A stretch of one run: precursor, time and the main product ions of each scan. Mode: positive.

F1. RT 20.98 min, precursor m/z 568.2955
# peak_mz;Abund
100.046;1.00
100.970;0.12
144.049;0.31
159.092;0.16
205.065;0.70
260.050;0.44
260.132;0.17
266.170;0.41
271.825;0.10
301.675;0.06
306.296;0.06
327.752;0.32
352.266;0.10
385.182;0.09
391.780;0.24
419.257;0.08
463.727;0.27
463.804;0.09
483.898;0.05
496.444;0.11
513.005;0.14
524.913;0.09

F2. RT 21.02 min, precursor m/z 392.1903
# peak_mz;Abund
100.045;1.00
119.032;0.17
119.050;0.13
120.034;0.08
136.065;0.11
150.055;0.09
152.900;0.27
159.107;0.16
164.073;0.11
176.876;0.22
181.072;0.14
182.062;0.36
192.851;0.09
193.047;0.19
213.039;0.33
216.902;0.23
275.932;0.14
276.853;0.17
287.810;0.08
289.842;0.10
297.123;0.10
304.820;0.08

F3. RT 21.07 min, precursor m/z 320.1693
# peak_mz;Abund
100.013;0.10
100.044;1.00
100.109;0.48
100.927;0.09
100.992;0.64
102.034;0.10
108.926;0.28
133.066;0.34
141.903;0.22
152.895;0.36
156.900;0.68
160.864;0.31
180.928;0.19
184.906;0.11
185.878;0.19
202.908;0.50
212.861;0.32
246.882;0.29
286.780;0.14
291.104;0.17
304.701;0.13
304.735;0.15

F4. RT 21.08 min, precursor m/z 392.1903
# peak_mz;Abund
100.046;1.00
101.050;0.94
108.040;0.15
109.066;0.20
111.080;0.16
133.032;0.29
136.064;0.31
143.064;0.60
153.898;0.57
173.041;0.41
204.872;0.11
215.863;0.17
232.872;0.13
242.844;0.37
256.036;0.10
269.801;0.49
280.901;0.24
282.868;0.36
303.803;0.29
342.987;0.11
352.097;0.28
378.876;0.25

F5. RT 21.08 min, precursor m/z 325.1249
# peak_mz;Abund
109.092;0.07
111.906;0.14
111.969;0.08
123.079;0.11
131.920;0.08
136.015;0.31
137.972;0.11
140.906;0.06
153.899;0.37
154.972;0.11
171.111;0.40
180.879;0.23
194.878;0.13
202.910;0.78
203.072;0.06
204.911;0.35
218.824;0.09
220.916;1.00
222.883;0.07
255.789;0.05
295.207;0.06
320.390;0.06

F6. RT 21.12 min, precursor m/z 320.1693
# peak_mz;Abund
100.041;0.63
100.926;0.13
101.921;0.16
108.049;0.18
116.918;0.20
119.894;1.00
119.939;0.12
124.029;0.29
129.887;0.28
142.950;0.25
154.992;0.28
156.880;0.27
172.855;0.23
173.036;0.54
173.093;0.20
186.914;0.16
190.125;0.27
202.922;0.17
218.100;0.12
220.910;0.68
232.859;0.46
276.849;0.18

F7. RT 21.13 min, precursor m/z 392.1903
# peak_mz;Abund
100.050;1.00
115.000;0.37
115.027;0.19
126.153;0.05
128.946;0.26
129.048;0.23
136.067;0.39
168.926;0.33
169.002;0.07
180.089;0.10
204.092;0.29
215.854;0.16
232.261;0.08
232.869;0.23
241.837;0.11
246.024;0.11
259.069;0.35
276.821;0.32
287.831;0.16
291.990;0.06
293.029;0.07
303.778;0.19

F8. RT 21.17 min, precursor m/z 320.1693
# peak_mz;Abund
100.049;1.00
101.055;0.10
112.963;0.08
113.073;0.06
114.996;0.04
116.972;0.08
122.070;0.08
130.997;0.09
160.964;0.09
194.090;0.10
197.178;0.04
202.901;0.12
229.268;0.04

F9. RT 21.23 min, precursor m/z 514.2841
# peak_mz;Abund
100.090;0.10
127.074;0.15
129.087;1.00
156.935;0.18
163.138;0.08
170.081;0.18
174.930;0.26
199.123;0.48
215.120;0.39
215.775;0.09
228.889;0.18
236.809;0.18
271.092;0.10
282.937;0.08
325.117;0.23
335.157;0.16
340.158;0.66
346.768;0.24
349.052;0.15
364.943;0.68
373.788;0.09
378.808;0.20

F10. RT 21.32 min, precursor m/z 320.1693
# peak_mz;Abund
100.047;0.81
100.117;0.05
100.932;0.05
101.057;0.32
104.936;0.13
125.059;1.00
125.139;0.06
128.945;0.12
132.086;0.24
134.910;0.11
163.826;0.43
172.925;0.13
176.879;0.12
180.895;0.29
202.905;0.26
211.263;0.11
212.096;0.13
212.866;0.05
220.916;0.18
221.058;0.08
256.826;0.11
257.156;0.22

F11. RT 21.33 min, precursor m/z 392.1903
# peak_mz;Abund
100.048;1.00
103.949;0.06
104.042;0.08
136.064;0.13
150.047;0.20
172.864;0.11
196.855;0.14
209.088;0.09
214.852;0.28
227.997;0.15
231.908;0.11
232.085;0.09
232.879;0.14
234.890;0.22
234.931;0.06
235.806;0.22
260.867;0.06
268.825;0.07
271.911;0.18
284.111;0.15
311.036;0.07
314.792;0.09

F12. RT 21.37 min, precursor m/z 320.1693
# peak_mz;Abund
100.046;1.00
100.135;0.07
114.913;0.15
125.062;0.14
125.087;0.07
159.108;0.18
159.142;0.06
172.863;0.17
184.813;0.04
184.897;0.09
187.893;0.17
202.905;0.83
204.921;0.06
220.916;0.09
229.234;0.05

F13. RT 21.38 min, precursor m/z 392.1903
# peak_mz;Abund
100.046;1.00
101.050;0.07
111.049;0.14
119.031;0.20
136.061;0.08
141.960;0.06
150.051;0.04
152.875;0.21
155.072;0.15
172.865;0.12
181.073;0.12
185.926;0.05
213.162;0.12
214.838;0.07
238.889;0.07
246.244;0.06
276.179;0.09
329.792;0.09
375.899;0.08
379.392;0.05

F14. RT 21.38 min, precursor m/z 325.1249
# peak_mz;Abund
103.021;0.32
128.871;0.36
130.053;0.18
133.872;0.29
138.963;0.15
163.891;0.25
164.868;0.07
174.970;0.04
175.950;0.33
176.885;0.35
184.882;0.46
184.942;0.08
195.042;0.29
202.905;1.00
202.980;0.20
203.080;0.06
222.943;0.08
225.850;0.04
234.824;0.04
273.217;0.04

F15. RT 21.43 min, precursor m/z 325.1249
# peak_mz;Abund
102.942;0.31
112.107;0.29
112.137;0.10
112.982;0.20
114.055;0.08
114.077;0.08
128.872;0.16
133.022;0.05
141.053;0.21
152.823;0.14
153.899;0.34
170.862;0.05
198.061;0.16
202.909;1.00
210.989;0.27
212.078;0.25
212.908;0.38
220.911;0.25
221.844;0.22
224.820;0.05
285.724;0.06
321.816;0.05

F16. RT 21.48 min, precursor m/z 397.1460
# peak_mz;Abund
105.068;0.11
113.005;0.11
122.058;0.08
123.120;0.04
137.061;0.08
188.075;0.06
189.857;0.13
202.893;0.09
210.084;0.10
220.907;0.12
232.864;0.11
260.825;0.05
359.160;1.00
359.300;0.09
359.383;0.15

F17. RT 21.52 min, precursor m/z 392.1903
# peak_mz;Abund
100.046;0.74
100.075;0.08
107.079;0.11
110.145;0.07
110.981;0.08
112.990;0.22
117.057;0.08
128.121;0.08
134.889;0.14
134.910;0.10
136.082;0.27
136.932;0.61
136.996;0.15
137.061;0.19
148.968;0.07
196.874;0.07
199.069;0.30
211.826;0.23
215.865;0.22
230.903;0.09
232.864;1.00
234.174;0.41

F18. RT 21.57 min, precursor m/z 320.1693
# peak_mz;Abund
100.047;1.00
108.063;0.10
109.024;0.40
109.074;0.04
115.011;0.20
120.062;0.06
136.920;0.07
136.958;0.06
142.946;0.22
144.072;0.17
144.917;0.30
149.921;0.16
158.024;0.30
171.075;0.08
176.070;0.05
202.906;0.60
215.107;0.05
216.144;0.10
266.138;0.05
270.913;0.05
280.211;0.04

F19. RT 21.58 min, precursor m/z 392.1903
# peak_mz;Abund
100.047;1.00
105.069;0.07
106.027;0.18
108.051;0.07
125.000;0.06
145.104;0.09
154.815;0.06
174.876;0.15
175.032;0.16
189.017;0.09
190.862;0.05
197.135;0.05
202.888;0.24
209.858;0.13
214.901;0.06
232.094;0.18
233.098;0.12
237.121;0.13
250.099;0.17
251.921;0.09
256.971;0.12
268.920;0.05

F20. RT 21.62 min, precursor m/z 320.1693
# peak_mz;Abund
100.046;1.00
101.049;0.23
101.140;0.08
110.066;0.10
111.890;0.15
125.056;0.32
200.931;0.24
202.921;0.11
205.813;0.04
213.853;0.14
214.259;0.08
221.076;0.04
223.108;0.35
223.149;0.09

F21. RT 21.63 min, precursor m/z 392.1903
# peak_mz;Abund
100.045;0.83
101.055;1.00
117.092;0.17
157.074;0.22
157.108;0.13
159.075;0.49
160.926;0.49
172.858;0.12
177.977;0.47
186.905;0.66
192.846;0.63
197.831;0.24
218.012;0.16
228.884;0.26
229.083;0.79
247.094;0.15
248.808;0.13
271.114;0.38
274.841;0.13
278.944;0.15
290.895;0.27
303.794;0.14

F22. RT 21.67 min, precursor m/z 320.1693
# peak_mz;Abund
100.046;1.00
103.957;0.05
108.002;0.07
111.891;0.14
128.944;0.19
130.863;0.10
132.968;0.06
134.893;0.15
152.895;0.14
156.889;0.14
158.874;0.09
184.892;0.08
202.907;0.25
214.846;0.05
279.135;0.07

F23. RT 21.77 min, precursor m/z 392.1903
# peak_mz;Abund
100.048;1.00
101.053;0.15
107.074;0.21
125.062;0.35
130.996;0.26
136.992;0.19
140.179;0.15
144.138;0.14
160.900;0.21
161.100;0.21
192.101;0.22
196.086;0.37
208.076;0.17
209.096;0.51
232.868;0.17
274.008;0.41
279.022;0.23
282.814;0.41
282.866;0.18
294.987;0.12
320.837;0.15
368.830;0.14

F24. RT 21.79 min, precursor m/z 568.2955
# peak_mz;Abund
100.046;1.00
101.046;0.41
109.027;0.68
117.045;0.26
117.101;0.10
127.059;0.17
141.055;0.41
143.108;0.11
152.892;0.08
178.151;0.15
185.096;0.28
202.852;0.13
217.102;0.26
227.948;0.10
269.982;0.09
270.885;0.08
285.084;0.48
310.769;0.10
343.114;0.42
347.199;0.27
467.192;0.10
542.752;0.34

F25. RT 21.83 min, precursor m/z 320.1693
# peak_mz;Abund
100.045;1.00
101.045;0.18
113.908;0.13
122.060;0.11
124.987;0.27
125.018;0.04
125.057;0.25
129.069;0.22
137.983;0.19
138.062;0.18
143.030;0.07
188.984;0.09
198.933;0.08
202.911;0.35
214.855;0.11
215.867;0.07
244.886;0.06
282.132;0.14

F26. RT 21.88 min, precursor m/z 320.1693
# peak_mz;Abund
100.045;1.00
113.975;0.26
120.994;0.07
125.058;0.04
128.011;0.04
134.096;0.07
144.917;0.17
153.983;0.06
156.950;0.10
166.957;0.05
171.068;0.15
185.098;0.09
187.058;0.09
188.900;0.09
202.912;0.16
203.228;0.05
212.880;0.06
214.855;0.10
274.839;0.07

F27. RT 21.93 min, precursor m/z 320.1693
# peak_mz;Abund
100.043;1.00
106.949;0.23
120.954;0.33
125.056;0.31
134.002;0.45
136.067;0.10
139.176;0.12
145.061;0.42
160.910;0.22
172.936;0.46
180.888;0.06
181.946;0.13
181.980;0.13
184.893;0.27
188.854;0.07
198.842;0.21
202.910;0.12
202.941;0.08
204.133;0.26
204.212;0.06
210.813;0.12
235.245;0.06

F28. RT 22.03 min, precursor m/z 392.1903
# peak_mz;Abund
100.045;1.00
112.896;0.11
113.908;0.10
136.062;0.13
136.931;0.19
147.069;0.15
149.098;0.21
152.903;0.12
160.075;0.14
171.075;0.70
172.852;0.22
204.924;0.22
219.108;0.51
231.857;0.21
237.127;0.45
238.859;0.20
243.972;0.16
274.836;0.23
291.133;0.23
292.855;0.13
330.837;0.15
339.002;0.16

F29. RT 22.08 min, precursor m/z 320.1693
# peak_mz;Abund
100.046;1.00
100.094;0.07
100.922;0.07
100.961;0.05
108.043;0.21
109.030;0.23
118.093;0.06
125.061;0.27
128.871;0.29
139.000;0.17
140.909;0.14
169.052;0.14
173.061;0.13
184.894;0.29
189.050;0.12
189.085;0.05
202.905;0.49
210.949;0.09
214.867;0.06
258.018;0.05
278.083;0.04

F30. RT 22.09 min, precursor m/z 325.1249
# peak_mz;Abund
100.114;1.00
114.087;0.21
125.970;0.16
126.089;0.52
127.072;0.10
132.969;0.29
141.078;0.09
144.932;0.69
159.004;0.46
166.085;0.09
172.119;0.05
179.066;0.11
180.234;0.06
186.873;0.05
192.091;0.17
193.056;0.49
194.892;0.40
194.974;0.06
214.863;0.12
222.894;0.14
240.863;0.07
262.887;0.08

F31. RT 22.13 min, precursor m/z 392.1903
# peak_mz;Abund
100.048;1.00
101.057;0.67
105.065;0.23
108.043;0.29
110.057;0.07
119.034;0.13
128.058;0.29
136.062;0.22
149.092;0.17
151.038;0.06
152.895;0.11
164.873;0.18
167.086;0.10
200.882;0.09
207.937;0.15
210.000;0.07
214.841;0.10
218.873;0.08
270.794;0.56
274.841;0.06
286.854;0.20
306.879;0.11

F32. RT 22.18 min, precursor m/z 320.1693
# peak_mz;Abund
100.047;1.00
109.047;0.13
125.058;0.22
128.934;0.11
140.927;0.19
162.896;0.17
171.072;0.19
202.905;0.54
206.869;0.11
215.863;0.11
222.166;0.04
229.919;0.04
231.033;0.05
255.822;0.11
266.157;0.04
276.836;0.15

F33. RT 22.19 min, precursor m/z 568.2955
# peak_mz;Abund
100.046;1.00
101.052;0.16
126.060;0.23
126.838;0.06
127.037;0.40
189.087;0.24
250.129;0.13
259.051;0.05
341.233;0.05
369.117;0.10
372.833;0.12
388.144;0.19
388.736;0.05
439.232;0.10
452.732;0.04
463.721;0.07
481.194;0.07
507.279;0.11
563.399;0.09

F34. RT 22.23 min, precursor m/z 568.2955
# peak_mz;Abund
100.046;0.89
101.053;0.06
109.063;0.14
126.092;0.09
127.050;0.08
202.889;0.24
215.081;0.06
237.050;0.04
244.061;0.09
315.762;0.09
366.747;0.19
373.167;0.11
393.021;0.04
508.527;0.08
513.496;1.00
513.773;0.07
513.954;0.04

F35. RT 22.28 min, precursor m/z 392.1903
# peak_mz;Abund
100.047;1.00
100.132;0.07
105.072;0.18
105.142;0.06
107.010;0.15
110.095;0.22
125.062;0.14
137.068;0.10
149.025;0.20
158.885;0.11
167.868;0.09
187.775;0.09
191.078;0.20
191.869;0.11
191.899;0.07
196.120;0.09
197.858;0.06
200.896;0.06
232.863;0.10
233.862;0.09
255.817;0.08
333.835;0.07

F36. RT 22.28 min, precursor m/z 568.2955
# peak_mz;Abund
100.048;1.00
101.055;0.39
117.054;0.25
125.060;0.34
145.098;0.27
145.134;0.09
147.099;0.32
154.051;0.17
155.066;0.20
191.065;0.14
227.073;0.41
227.133;0.08
227.172;0.18
290.996;0.07
299.093;0.09
371.774;0.43
384.771;0.20
385.124;0.07
395.937;0.21
417.776;0.07
455.097;0.18
536.595;0.10

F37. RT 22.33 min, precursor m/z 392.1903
# peak_mz;Abund
100.050;1.00
102.055;0.09
109.095;0.11
134.912;0.06
136.061;0.07
136.924;0.05
147.088;0.09
150.052;0.08
185.053;0.06
204.060;0.13
214.858;0.11
220.923;0.06
232.864;0.04
237.090;0.07
240.970;0.07
253.808;0.07
258.873;0.05
278.216;0.14

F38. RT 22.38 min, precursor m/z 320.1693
# peak_mz;Abund
100.046;0.80
101.047;0.12
120.948;0.29
125.864;0.19
129.076;0.09
136.072;0.10
140.914;0.12
144.919;0.12
157.088;0.21
159.894;1.00
174.926;0.14
176.880;0.15
178.874;0.18
181.011;0.09
184.894;0.43
190.938;0.32
202.896;0.20
215.856;0.31
232.864;0.10
265.059;0.30
286.831;0.11
304.048;0.08

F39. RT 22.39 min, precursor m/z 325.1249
# peak_mz;Abund
121.056;0.07
122.058;0.13
122.165;0.06
123.083;0.21
126.874;0.16
140.953;0.08
155.101;0.14
157.099;0.21
180.864;0.14
190.886;0.44
196.913;1.00
202.893;0.11
209.851;0.20
212.114;0.11
214.838;0.09
215.864;0.15
216.916;0.32
221.254;0.07
232.865;0.36
243.786;0.09
281.742;0.14
297.020;0.09

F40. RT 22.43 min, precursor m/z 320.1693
# peak_mz;Abund
100.046;1.00
102.067;0.06
109.025;0.19
118.873;0.06
119.013;0.14
125.061;0.51
145.060;0.19
145.112;0.06
146.929;0.31
148.855;0.12
182.882;0.13
188.917;0.08
196.063;0.06
196.974;0.20
224.759;0.06
236.773;0.11
241.848;0.07
248.043;0.24
248.148;0.22
248.194;0.09
257.166;0.08
304.911;0.15

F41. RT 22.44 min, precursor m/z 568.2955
# peak_mz;Abund
100.048;1.00
100.096;0.05
100.875;0.07
101.061;0.10
137.097;0.06
140.019;0.26
194.872;0.16
230.148;0.08
288.149;0.04
327.102;0.06
333.013;0.04
346.199;0.08
370.145;0.10
370.853;0.08
373.777;0.13
379.823;0.07
390.799;0.06
445.178;0.08
463.719;0.15
541.220;0.06

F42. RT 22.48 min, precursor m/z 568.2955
# peak_mz;Abund
100.044;1.00
100.123;0.04
101.047;0.28
107.080;0.14
117.048;0.23
118.125;0.04
165.162;0.04
171.058;0.18
171.098;0.05
175.051;0.26
175.092;0.05
190.090;0.21
223.987;0.07
254.867;0.04
254.950;0.17
256.311;0.09
271.096;0.15
271.142;0.04
299.057;0.10
300.829;0.19
301.096;0.07
355.141;0.08

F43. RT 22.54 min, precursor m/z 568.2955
# peak_mz;Abund
100.048;1.00
100.081;0.25
100.118;0.16
101.046;0.32
111.043;0.46
164.105;0.23
171.069;0.13
205.092;0.31
227.124;0.18
255.185;0.09
263.186;0.06
285.312;0.10
297.906;0.31
309.065;0.11
325.122;0.10
325.400;0.07
367.052;0.08
367.208;0.13
379.136;0.31
380.300;0.09
380.734;0.15
426.208;0.24

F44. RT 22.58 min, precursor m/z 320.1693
# peak_mz;Abund
100.047;0.80
112.901;0.10
118.061;0.38
118.908;0.12
124.920;0.10
125.056;1.00
126.053;0.27
130.887;0.27
131.896;0.21
139.108;0.23
140.957;0.31
145.904;0.16
153.083;0.13
168.904;0.24
171.089;0.09
190.841;0.17
190.885;0.10
190.917;0.16
201.000;0.29
201.036;0.11
202.902;0.44
204.802;0.11

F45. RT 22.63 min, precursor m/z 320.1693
# peak_mz;Abund
100.047;1.00
101.043;0.06
117.029;0.11
125.059;0.08
126.864;0.05
138.941;0.16
140.892;0.05
143.080;0.05
145.103;0.07
172.873;0.04
184.900;0.18
187.058;0.12
202.910;0.08

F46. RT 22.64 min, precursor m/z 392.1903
# peak_mz;Abund
100.045;1.00
100.082;0.07
113.091;0.39
117.056;0.15
136.067;0.19
136.926;0.34
145.074;0.13
150.059;0.05
156.887;0.21
183.118;0.07
204.059;0.08
212.886;0.37
214.852;0.25
215.868;0.27
223.105;0.07
227.894;0.10
240.892;0.23
248.088;0.25
291.172;0.07
305.241;0.05
313.056;0.05
366.139;0.05

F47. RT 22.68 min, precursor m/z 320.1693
# peak_mz;Abund
100.048;1.00
107.053;0.40
120.987;0.08
125.062;0.38
125.094;0.10
127.079;0.04
130.910;0.09
146.101;0.07
152.898;0.27
152.949;0.05
165.066;0.29
186.911;0.09
189.851;0.05
202.905;0.34
213.956;0.06
214.863;0.06
214.953;0.05
228.880;0.06

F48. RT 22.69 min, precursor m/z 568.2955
# peak_mz;Abund
100.044;1.00
100.075;0.24
101.048;0.18
103.971;0.14
113.060;0.42
117.043;0.36
119.084;0.15
150.081;0.10
197.136;0.37
207.102;0.54
229.054;0.29
235.010;0.12
249.811;0.22
295.799;0.14
352.207;0.10
374.248;0.55
394.774;0.27
404.801;0.31
408.999;0.26
513.177;0.45
536.268;0.10
554.190;0.21

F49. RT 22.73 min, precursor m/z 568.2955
# peak_mz;Abund
100.047;1.00
100.095;0.07
125.055;0.17
138.132;0.09
170.040;0.11
189.198;0.06
215.115;0.07
251.016;0.09
259.226;0.07
266.868;0.20
275.061;0.07
295.824;0.18
325.173;0.39
347.095;0.07
356.308;0.11
380.917;0.16
392.753;0.43
392.846;0.07
464.927;0.12
512.210;0.15
523.475;0.07
549.015;0.07

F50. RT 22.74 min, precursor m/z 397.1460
# peak_mz;Abund
107.969;0.05
112.890;0.05
162.949;0.05
172.865;0.34
174.027;0.12
175.206;0.10
181.103;0.32
182.903;0.18
184.895;1.00
198.245;0.13
208.887;0.26
208.932;0.08
232.873;0.39
249.082;0.22
255.124;0.09
262.994;0.18
277.151;0.32
294.039;0.05
325.389;0.06
330.932;0.10
347.854;0.05
375.711;0.06

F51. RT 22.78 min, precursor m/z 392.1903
# peak_mz;Abund
100.044;1.00
100.087;0.07
136.924;0.31
140.914;0.16
146.059;0.25
146.939;0.12
161.069;0.14
163.070;0.20
186.948;0.08
190.947;0.08
190.981;0.09
198.885;0.15
203.933;0.20
224.072;0.18
228.892;0.10
238.904;0.24
272.901;0.12
274.849;0.17
276.827;0.16
276.919;0.15
278.853;0.27
284.024;0.30

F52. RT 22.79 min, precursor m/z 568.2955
# peak_mz;Abund
100.046;1.00
126.063;0.16
171.063;0.26
172.071;0.44
181.093;0.17
198.130;0.09
229.060;0.14
229.126;0.19
251.039;0.17
254.117;0.14
259.104;0.20
263.106;0.17
279.095;0.08
348.882;0.19
382.297;0.12
384.751;0.11
397.835;0.18
420.837;0.09
444.134;0.10
446.081;0.09
463.737;0.18
492.268;0.14

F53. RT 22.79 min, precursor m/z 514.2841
# peak_mz;Abund
100.008;0.16
100.045;1.00
125.090;0.22
136.064;0.11
143.869;0.07
171.079;0.21
199.131;0.82
210.903;0.35
215.165;0.05
271.931;0.05
272.003;0.15
298.130;0.28
308.843;0.07
311.033;0.21
337.025;0.25
343.743;0.14
354.840;0.09
367.725;0.17
368.814;0.21
375.312;0.05
376.219;0.17
422.122;0.04

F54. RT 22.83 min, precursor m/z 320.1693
# peak_mz;Abund
100.044;1.00
100.952;0.28
101.054;0.21
101.137;0.10
107.070;0.24
109.963;0.30
125.055;0.27
125.143;0.09
136.920;0.35
143.913;0.28
148.982;0.23
149.099;0.26
162.833;0.32
182.908;0.12
199.123;0.16
202.053;0.20
202.906;0.67
203.082;0.14
212.041;0.12
214.857;0.15
220.865;0.14
228.082;0.14

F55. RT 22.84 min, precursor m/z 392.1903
# peak_mz;Abund
100.048;1.00
108.977;0.09
112.898;0.10
128.949;0.13
133.926;0.15
136.063;0.40
152.900;0.19
172.856;0.12
179.075;0.18
198.887;0.16
200.163;0.09
201.878;0.49
220.919;0.20
230.877;0.12
231.867;0.18
232.868;0.60
259.035;0.24
265.113;0.11
269.807;0.31
274.838;0.18
288.800;0.11
312.056;0.12

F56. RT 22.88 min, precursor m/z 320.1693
# peak_mz;Abund
100.048;1.00
100.131;0.05
120.950;0.12
122.937;0.15
122.974;0.06
125.059;0.13
184.889;0.13
185.063;0.14
191.107;0.05
197.088;0.12
200.942;0.05
220.915;0.15
244.197;0.05

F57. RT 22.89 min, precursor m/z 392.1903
# peak_mz;Abund
100.013;0.09
100.045;1.00
100.972;0.09
101.052;0.29
121.027;0.28
131.085;0.33
136.057;0.27
136.929;0.22
149.985;0.11
150.013;0.09
156.888;0.27
176.968;0.16
186.075;0.53
205.048;0.29
214.074;0.29
216.833;0.26
236.058;0.21
240.849;0.13
241.049;0.09
259.873;0.09
332.206;0.07
375.156;0.09

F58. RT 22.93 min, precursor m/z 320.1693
# peak_mz;Abund
100.044;0.74
100.106;0.06
113.987;0.12
120.968;0.05
125.061;1.00
133.066;0.11
147.080;0.47
152.896;0.18
156.884;0.11
157.095;0.17
157.824;0.06
159.113;0.14
160.930;0.49
161.090;0.14
161.905;0.06
171.061;0.51
182.982;0.08
198.973;0.08
202.911;0.38
224.082;0.14
254.237;0.05
286.784;0.19

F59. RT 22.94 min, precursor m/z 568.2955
# peak_mz;Abund
100.049;1.00
101.049;0.18
113.110;0.11
143.099;0.07
171.063;0.44
193.044;0.19
201.113;0.05
222.059;0.04
256.053;0.16
292.224;0.06
297.930;0.11
302.851;0.06
323.848;0.12
332.015;0.17
332.119;0.05
344.825;0.07
371.928;0.05
375.081;0.14
385.278;0.08
410.778;0.06
449.140;0.16
551.292;0.21

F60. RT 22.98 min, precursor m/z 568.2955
# peak_mz;Abund
100.046;1.00
100.894;0.12
101.044;0.14
125.059;0.06
127.830;0.04
133.949;0.22
143.065;0.23
189.073;0.07
199.068;0.10
288.076;0.05
329.920;0.05
358.157;0.05
377.765;0.04
407.101;0.13
442.715;0.07
505.267;0.05
509.006;0.06

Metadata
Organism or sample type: Homo sapiens
Acquired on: 6530 QTOF
Time: 0 h
Data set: sildenafil human invitro metabolites as time
Tags: sildenafil, metabolism
Repository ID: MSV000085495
